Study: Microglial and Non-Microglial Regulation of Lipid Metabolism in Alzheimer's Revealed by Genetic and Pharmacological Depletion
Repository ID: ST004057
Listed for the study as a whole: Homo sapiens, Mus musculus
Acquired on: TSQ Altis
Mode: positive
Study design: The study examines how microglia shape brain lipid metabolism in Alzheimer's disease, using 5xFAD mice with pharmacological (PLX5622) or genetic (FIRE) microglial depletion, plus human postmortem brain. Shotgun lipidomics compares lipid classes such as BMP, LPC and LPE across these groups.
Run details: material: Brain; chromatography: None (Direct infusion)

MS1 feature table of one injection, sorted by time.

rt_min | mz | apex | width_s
0.46 | 991.6 | 2.2e5 | 3
0.47 | 893.4 | 2.7e5 | 28
0.47 | 909.0 | 2.6e5 | 7
0.48 | 620.0 | 2.7e5 | 6
0.48 | 992.5 | 2.5e5 | 23
0.49 | 718.0 | 2.7e5 | 4
0.49 | 988.5 | 2.6e5 | 272
0.49 | 855.2 | 2.6e5 | 3
0.49 | 586.6 | 2.5e5 | 3
0.49 | 979.6 | 2.4e5 | 4
0.49 | 977.9 | 2.5e5 | 7
0.49 | 720.1 | 2.5e5 | 5
0.50 | 718.9 | 2.6e5 | 4
0.50 | 958.9 | 2.6e5 | 7
0.50 | 953.7 | 2.5e5 | 9
0.50 | 971.8 | 2.3e5 | 4
0.50 | 971.2 | 1.9e5 | 4
0.51 | 922.1 | 2.4e5 | 5
0.51 | 640.8 | 2.2e5 | 2
0.52 | 587.7 | 2.6e5 | 6
0.52 | 507.6 | 2.5e5 | 6
0.52 | 876.1 | 2.5e5 | 10
0.52 | 993.7 | 2.5e5 | 2
0.52 | 882.9 | 2.4e5 | 3
0.52 | 527.8 | 2.1e5 | 3
0.53 | 894.0 | 2.5e5 | 9
0.53 | 677.9 | 2.4e5 | 8
0.53 | 925.7 | 2.3e5 | 6
0.54 | 868.1 | 2.7e5 | 5
0.54 | 880.8 | 2.6e5 | 4
0.54 | 956.0 | 2.3e5 | 3
0.54 | 884.8 | 2.3e5 | 13
0.54 | 708.8 | 2.7e5 | 5
0.54 | 610.5 | 2.7e5 | 2
0.54 | 987.1 | 2.5e5 | 5
0.54 | 664.1 | 2.2e5 | 7
0.54 | 563.7 | 2.1e5 | 6
0.54 | 859.8 | 1.9e5 | 4
0.55 | 733.8 | 2.7e5 | 6
0.55 | 879.1 | 2.6e5 | 5
0.55 | 654.7 | 2.2e5 | 6
0.56 | 883.9 | 2.7e5 | 4
0.56 | 968.9 | 2.5e5 | 9
0.56 | 958.1 | 2.4e5 | 8
0.56 | 863.9 | 2.3e5 | 10
0.57 | 845.9 | 2.6e5 | 5
0.57 | 995.0 | 2.2e5 | 6
0.58 | 873.4 | 2.5e5 | 10
0.59 | 656.3 | 2.5e5 | 24
0.59 | 905.8 | 2.4e5 | 13
0.59 | 514.2 | 2.6e5 | 7
0.59 | 994.3 | 2.3e5 | 10
0.60 | 535.5 | 2.3e5 | 3
0.61 | 675.9 | 2.7e5 | 18
0.61 | 995.6 | 2.7e5 | 273
0.61 | 612.2 | 2.3e5 | 5
0.62 | 515.8 | 2.7e5 | 8
0.63 | 630.6 | 2.6e5 | 5
0.63 | 648.0 | 2.2e5 | 4
0.63 | 956.9 | 2.1e5 | 7
0.64 | 974.8 | 2.4e5 | 6
0.64 | 620.0 | 2.4e5 | 3
0.64 | 981.9 | 2.3e5 | 4
0.64 | 920.6 | 2.7e5 | 4
0.64 | 960.9 | 2.1e5 | 4
0.66 | 623.0 | 2.3e5 | 5
0.66 | 878.0 | 2.3e5 | 5
0.66 | 935.1 | 2.2e5 | 9
0.67 | 885.6 | 2.0e5 | 2
0.68 | 990.0 | 2.6e5 | 13
0.68 | 949.1 | 2.5e5 | 2
0.68 | 736.0 | 2.2e5 | 6
0.69 | 916.0 | 2.7e5 | 6
0.69 | 700.0 | 2.4e5 | 2
0.69 | 933.2 | 2.4e5 | 5
0.69 | 950.8 | 2.7e5 | 9
0.69 | 698.9 | 2.6e5 | 5
0.69 | 655.6 | 2.5e5 | 7
0.69 | 666.8 | 2.5e5 | 5
0.69 | 908.0 | 2.2e5 | 9
0.69 | 986.1 | 2.0e5 | 11
0.70 | 937.7 | 2.6e5 | 6
0.71 | 560.0 | 2.5e5 | 3
0.71 | 925.2 | 2.4e5 | 13
0.71 | 905.4 | 2.4e5 | 10
0.71 | 916.7 | 2.3e5 | 6
0.71 | 990.7 | 2.2e5 | 6
0.71 | 829.9 | 2.0e5 | 6
0.71 | 953.9 | 1.8e5 | 10
0.72 | 719.4 | 2.7e5 | 3
0.72 | 857.1 | 2.6e5 | 5
0.73 | 971.6 | 2.7e5 | 17
0.73 | 950.0 | 2.5e5 | 4
0.73 | 888.6 | 2.3e5 | 5
0.74 | 986.6 | 2.7e5 | 11
0.74 | 688.1 | 2.7e5 | 20
0.74 | 985.3 | 2.4e5 | 12
0.74 | 979.7 | 2.4e5 | 9
0.74 | 998.9 | 2.1e5 | 13
0.74 | 832.9 | 2.5e5 | 4
0.74 | 960.9 | 2.4e5 | 4
0.74 | 646.6 | 2.2e5 | 6
0.75 | 867.2 | 2.7e5 | 10
0.75 | 858.4 | 2.4e5 | 2
0.75 | 665.8 | 2.4e5 | 10
0.75 | 674.0 | 2.2e5 | 3
0.76 | 959.2 | 2.6e5 | 9
0.76 | 731.0 | 2.5e5 | 9
0.76 | 888.0 | 2.5e5 | 7
0.76 | 876.1 | 2.3e5 | 5
0.77 | 978.1 | 2.5e5 | 12
0.77 | 852.9 | 1.9e5 | 4
0.78 | 616.0 | 2.7e5 | 5
0.78 | 926.9 | 2.3e5 | 7
0.78 | 964.2 | 2.0e5 | 9
0.79 | 877.8 | 2.6e5 | 7
0.79 | 959.6 | 2.5e5 | 4
0.79 | 919.7 | 2.0e5 | 7
0.80 | 906.4 | 2.6e5 | 7
0.80 | 960.4 | 2.5e5 | 4
0.80 | 731.9 | 1.9e5 | 5
0.81 | 644.5 | 2.6e5 | 16
0.81 | 688.5 | 2.6e5 | 5
0.81 | 845.8 | 2.2e5 | 4
0.82 | 877.0 | 2.6e5 | 4
0.82 | 896.8 | 2.6e5 | 6
0.82 | 900.1 | 2.4e5 | 12
0.82 | 926.1 | 2.4e5 | 11
0.82 | 990.8 | 2.2e5 | 4
0.82 | 995.2 | 2.1e5 | 2
0.82 | 541.6 | 1.8e5 | 4
0.83 | 942.0 | 2.7e5 | 8
0.83 | 920.6 | 2.6e5 | 7
0.83 | 616.6 | 2.6e5 | 7
0.83 | 989.4 | 2.4e5 | 8
0.83 | 964.9 | 2.3e5 | 8
0.83 | 748.9 | 1.6e5 | 3
0.84 | 980.6 | 2.6e5 | 257
0.84 | 514.0 | 2.5e5 | 5
0.84 | 970.5 | 2.4e5 | 256
0.84 | 911.9 | 2.1e5 | 4
0.84 | 585.0 | 2.7e5 | 10
0.84 | 958.0 | 2.7e5 | 252
0.84 | 659.1 | 2.5e5 | 6
0.84 | 959.9 | 2.3e5 | 4
0.84 | 884.0 | 1.7e5 | 4
0.85 | 910.1 | 2.7e5 | 7
0.85 | 950.5 | 2.5e5 | 17
0.85 | 977.1 | 2.4e5 | 6
0.85 | 917.9 | 2.3e5 | 4
0.86 | 585.8 | 2.7e5 | 9
0.86 | 920.9 | 2.6e5 | 4
0.86 | 885.7 | 2.5e5 | 7
0.86 | 942.3 | 2.3e5 | 4
0.86 | 827.9 | 2.3e5 | 7
0.86 | 972.3 | 2.2e5 | 5
0.87 | 689.6 | 2.5e5 | 256
0.87 | 863.9 | 2.0e5 | 3
0.88 | 620.9 | 2.7e5 | 252
0.88 | 961.9 | 2.5e5 | 9
0.88 | 992.6 | 2.3e5 | 255
0.88 | 872.9 | 1.8e5 | 8
0.88 | 893.2 | 1.6e5 | 4
0.89 | 828.8 | 2.6e5 | 6
0.89 | 989.7 | 2.6e5 | 3
0.89 | 667.6 | 2.5e5 | 3
0.89 | 599.7 | 2.2e5 | 3
0.90 | 957.2 | 2.6e5 | 7
0.90 | 972.5 | 2.5e5 | 252
0.90 | 896.0 | 2.3e5 | 8
0.90 | 924.2 | 2.3e5 | 7
0.90 | 934.1 | 2.2e5 | 4
0.90 | 960.6 | 2.6e5 | 253
0.90 | 898.6 | 2.5e5 | 257
0.92 | 990.6 | 2.7e5 | 9
0.92 | 621.8 | 2.5e5 | 7
0.92 | 624.3 | 2.3e5 | 254
0.92 | 785.9 | 2.1e5 | 5
0.92 | 950.7 | 2.1e5 | 3
0.92 | 975.7 | 1.9e5 | 3
0.93 | 888.2 | 2.5e5 | 4
0.93 | 918.9 | 2.2e5 | 3
0.93 | 978.1 | 2.1e5 | 250
0.94 | 747.8 | 2.7e5 | 247
0.94 | 976.6 | 2.2e5 | 6
0.95 | 678.2 | 2.6e5 | 249
0.95 | 959.7 | 2.6e5 | 259
0.95 | 984.5 | 2.5e5 | 248
0.95 | 935.6 | 2.4e5 | 263
0.95 | 968.6 | 2.3e5 | 321
0.95 | 964.0 | 2.2e5 | 246
0.95 | 886.8 | 2.2e5 | 248
0.95 | 888.5 | 2.7e5 | 272
0.95 | 883.2 | 2.6e5 | 252
0.95 | 970.2 | 2.5e5 | 262
0.96 | 973.4 | 2.7e5 | 262
0.96 | 924.6 | 2.5e5 | 259
0.96 | 969.7 | 2.5e5 | 6
0.96 | 879.1 | 2.3e5 | 248
0.96 | 917.9 | 2.1e5 | 245
0.97 | 966.8 | 2.6e5 | 251
0.97 | 880.1 | 2.6e5 | 245
0.97 | 983.4 | 2.3e5 | 263
0.97 | 905.2 | 2.2e5 | 5
0.97 | 975.5 | 2.1e5 | 250
0.97 | 994.3 | 1.9e5 | 245
0.98 | 989.8 | 2.7e5 | 4
0.98 | 936.9 | 2.6e5 | 247
0.98 | 979.2 | 2.5e5 | 249
0.98 | 973.8 | 2.5e5 | 262
0.98 | 558.1 | 2.5e5 | 3
0.98 | 959.3 | 2.0e5 | 246
0.99 | 956.5 | 2.7e5 | 267
0.99 | 882.2 | 2.4e5 | 5
0.99 | 869.1 | 2.1e5 | 245
1.00 | 623.5 | 2.7e5 | 254
1.00 | 720.1 | 2.6e5 | 254
1.00 | 988.4 | 2.6e5 | 247
1.00 | 997.3 | 2.6e5 | 243
1.00 | 665.8 | 2.6e5 | 248
1.00 | 731.8 | 2.5e5 | 250
1.00 | 717.7 | 2.5e5 | 247
1.00 | 728.9 | 2.3e5 | 250
1.00 | 986.9 | 2.3e5 | 250
1.00 | 885.2 | 2.3e5 | 247
1.00 | 950.8 | 2.2e5 | 243
1.00 | 727.9 | 2.0e5 | 250
1.00 | 955.5 | 2.5e5 | 272
1.00 | 996.0 | 2.5e5 | 246
1.00 | 612.9 | 2.4e5 | 245
5.04 | 697.6 | 2.7e5 | 253
5.04 | 609.8 | 2.4e5 | 248
5.04 | 898.2 | 2.3e5 | 255
5.04 | 965.9 | 2.1e5 | 4
5.04 | 618.8 | 1.6e5 | 5
5.06 | 721.2 | 2.5e5 | 17
5.06 | 982.6 | 1.9e5 | 5
5.06 | 938.8 | 1.6e5 | 4
5.08 | 622.2 | 2.1e5 | 28
5.08 | 846.9 | 1.7e5 | 8
5.08 | 672.9 | 1.6e5 | 8
5.10 | 748.7 | 2.4e5 | 9
5.10 | 877.7 | 2.1e5 | 4
5.10 | 973.2 | 1.9e5 | 6
5.11 | 882.1 | 2.7e5 | 10
5.11 | 889.1 | 1.8e5 | 9
5.12 | 601.7 | 2.1e5 | 7
5.12 | 995.6 | 1.5e5 | 5
5.12 | 956.9 | 1.1e5 | 7
5.14 | 912.2 | 2.1e5 | 10
5.14 | 632.7 | 2.0e5 | 9
5.14 | 914.3 | 1.8e5 | 4
5.14 | 608.0 | 1.6e5 | 7
5.14 | 992.2 | 1.4e5 | 7
5.15 | 634.7 | 2.6e5 | 19
5.15 | 746.0 | 2.2e5 | 12
5.15 | 943.0 | 2.0e5 | 6
5.15 | 677.7 | 1.8e5 | 10
5.15 | 670.9 | 1.8e5 | 9
5.15 | 981.9 | 1.7e5 | 252
5.16 | 982.4 | 2.3e5 | 286
5.16 | 614.7 | 2.2e5 | 5
5.16 | 909.0 | 1.7e5 | 6
5.16 | 941.0 | 1.3e5 | 7
5.18 | 753.9 | 2.5e5 | 9
5.18 | 972.6 | 2.5e5 | 6
5.18 | 896.8 | 2.4e5 | 10
5.18 | 688.7 | 2.2e5 | 258
5.18 | 609.5 | 2.1e5 | 6
5.18 | 704.8 | 2.1e5 | 10
5.18 | 676.8 | 1.9e5 | 10
5.18 | 997.0 | 1.6e5 | 6
5.19 | 719.6 | 2.3e5 | 11
5.19 | 919.0 | 2.3e5 | 9
5.19 | 906.5 | 2.1e5 | 10
5.19 | 968.0 | 1.9e5 | 7
5.19 | 975.9 | 1.7e5 | 3
5.19 | 898.9 | 1.6e5 | 6
5.19 | 995.9 | 1.3e5 | 6
5.19 | 979.8 | 1.2e5 | 6
5.20 | 907.9 | 2.1e5 | 14
5.20 | 845.7 | 2.1e5 | 11
5.20 | 845.1 | 2.0e5 | 11
5.20 | 894.9 | 1.7e5 | 10
5.20 | 969.6 | 1.6e5 | 17
5.20 | 626.1 | 1.5e5 | 7
5.22 | 727.1 | 2.3e5 | 260
5.22 | 923.4 | 2.1e5 | 15
5.22 | 709.6 | 2.0e5 | 6
5.22 | 993.7 | 1.6e5 | 9
5.22 | 708.1 | 1.6e5 | 7
5.22 | 870.9 | 1.4e5 | 11
5.23 | 675.7 | 2.4e5 | 4
5.23 | 698.2 | 1.9e5 | 10
5.23 | 978.0 | 1.7e5 | 17
5.23 | 903.0 | 1.6e5 | 9
5.24 | 897.4 | 2.5e5 | 33
5.24 | 668.4 | 2.4e5 | 5
5.24 | 630.1 | 2.4e5 | 9
5.24 | 976.7 | 2.2e5 | 7
5.24 | 716.1 | 1.7e5 | 6
5.26 | 649.3 | 2.6e5 | 26
5.26 | 644.9 | 2.4e5 | 21
5.26 | 889.4 | 2.3e5 | 21
5.26 | 773.0 | 2.2e5 | 5
5.26 | 939.7 | 2.1e5 | 13
5.26 | 655.9 | 1.9e5 | 13
5.26 | 906.9 | 1.7e5 | 5
5.26 | 966.1 | 1.7e5 | 11
5.26 | 925.7 | 1.5e5 | 9
5.27 | 611.4 | 2.3e5 | 18
5.27 | 728.1 | 2.0e5 | 17
5.27 | 914.2 | 1.8e5 | 8
5.28 | 640.5 | 2.6e5 | 6
5.28 | 647.1 | 2.4e5 | 15
5.28 | 715.0 | 2.3e5 | 14
5.28 | 665.7 | 1.9e5 | 25
5.28 | 906.1 | 1.8e5 | 6
5.28 | 720.8 | 1.7e5 | 6
5.28 | 915.9 | 1.6e5 | 6
5.30 | 689.6 | 2.1e5 | 31
5.30 | 858.8 | 1.6e5 | 12
5.31 | 706.0 | 2.6e5 | 16
5.31 | 884.2 | 2.3e5 | 16
5.31 | 971.4 | 1.9e5 | 22
5.34 | 960.9 | 2.2e5 | 14
5.34 | 622.5 | 1.8e5 | 5
5.34 | 891.8 | 1.8e5 | 7
5.35 | 867.8 | 2.7e5 | 9
5.35 | 763.7 | 2.3e5 | 4
5.35 | 861.2 | 2.3e5 | 6
5.35 | 628.9 | 2.3e5 | 270
5.35 | 646.4 | 1.8e5 | 6
5.35 | 988.2 | 1.5e5 | 9
5.36 | 987.6 | 2.7e5 | 19
5.36 | 731.9 | 2.5e5 | 4
5.36 | 895.3 | 2.3e5 | 25
5.36 | 892.8 | 2.1e5 | 15
5.36 | 893.8 | 2.0e5 | 6
5.36 | 975.1 | 1.9e5 | 11
5.36 | 707.8 | 1.9e5 | 8
5.36 | 951.9 | 1.8e5 | 9
5.36 | 620.6 | 1.8e5 | 21
5.38 | 643.5 | 2.5e5 | 15
5.38 | 994.7 | 2.3e5 | 13
5.38 | 660.4 | 2.1e5 | 18
5.39 | 605.0 | 2.4e5 | 16
5.39 | 958.3 | 2.1e5 | 10
5.39 | 960.3 | 1.9e5 | 50
5.39 | 920.1 | 1.8e5 | 7
5.39 | 987.1 | 1.4e5 | 5
5.40 | 705.4 | 2.5e5 | 18
5.40 | 823.0 | 2.3e5 | 3
5.40 | 873.0 | 2.2e5 | 6
5.40 | 658.3 | 2.0e5 | 24
5.40 | 898.9 | 1.9e5 | 14
5.40 | 676.3 | 1.9e5 | 14
5.40 | 671.8 | 1.8e5 | 6
5.40 | 996.1 | 1.6e5 | 8
5.40 | 991.9 | 1.6e5 | 12
5.40 | 714.1 | 1.5e5 | 14
5.42 | 710.0 | 2.6e5 | 5
5.42 | 612.8 | 2.5e5 | 6
5.42 | 688.5 | 2.5e5 | 31
5.42 | 906.5 | 2.3e5 | 59
5.42 | 909.5 | 2.1e5 | 22
5.42 | 677.4 | 2.0e5 | 48
5.42 | 938.0 | 1.7e5 | 12
5.42 | 829.8 | 1.5e5 | 10
5.42 | 916.9 | 1.4e5 | 10
5.43 | 702.8 | 2.0e5 | 14
5.43 | 925.0 | 1.6e5 | 23
5.44 | 661.2 | 2.5e5 | 13
5.44 | 853.3 | 2.4e5 | 14
5.44 | 685.9 | 2.1e5 | 6
5.44 | 864.0 | 2.1e5 | 17
5.44 | 641.1 | 2.0e5 | 6
5.44 | 950.6 | 1.9e5 | 6
5.44 | 977.1 | 1.6e5 | 23
5.46 | 913.7 | 2.6e5 | 14
5.46 | 673.7 | 2.2e5 | 10
5.46 | 974.5 | 2.1e5 | 21
5.46 | 979.8 | 1.9e5 | 10
5.47 | 890.4 | 2.6e5 | 22
5.47 | 921.6 | 2.6e5 | 5
5.47 | 691.7 | 1.6e5 | 11
5.48 | 962.0 | 2.7e5 | 12
5.48 | 983.7 | 2.4e5 | 35
5.48 | 965.0 | 1.9e5 | 14
5.48 | 918.2 | 1.6e5 | 9
5.50 | 617.0 | 2.1e5 | 8
5.50 | 957.5 | 2.0e5 | 18
5.50 | 726.1 | 1.8e5 | 4
5.51 | 656.5 | 2.6e5 | 39
5.51 | 862.2 | 2.6e5 | 14
5.51 | 686.3 | 2.4e5 | 9
5.51 | 654.5 | 2.2e5 | 22
5.51 | 624.2 | 2.1e5 | 15
5.51 | 968.8 | 1.9e5 | 10
5.51 | 994.2 | 1.7e5 | 9
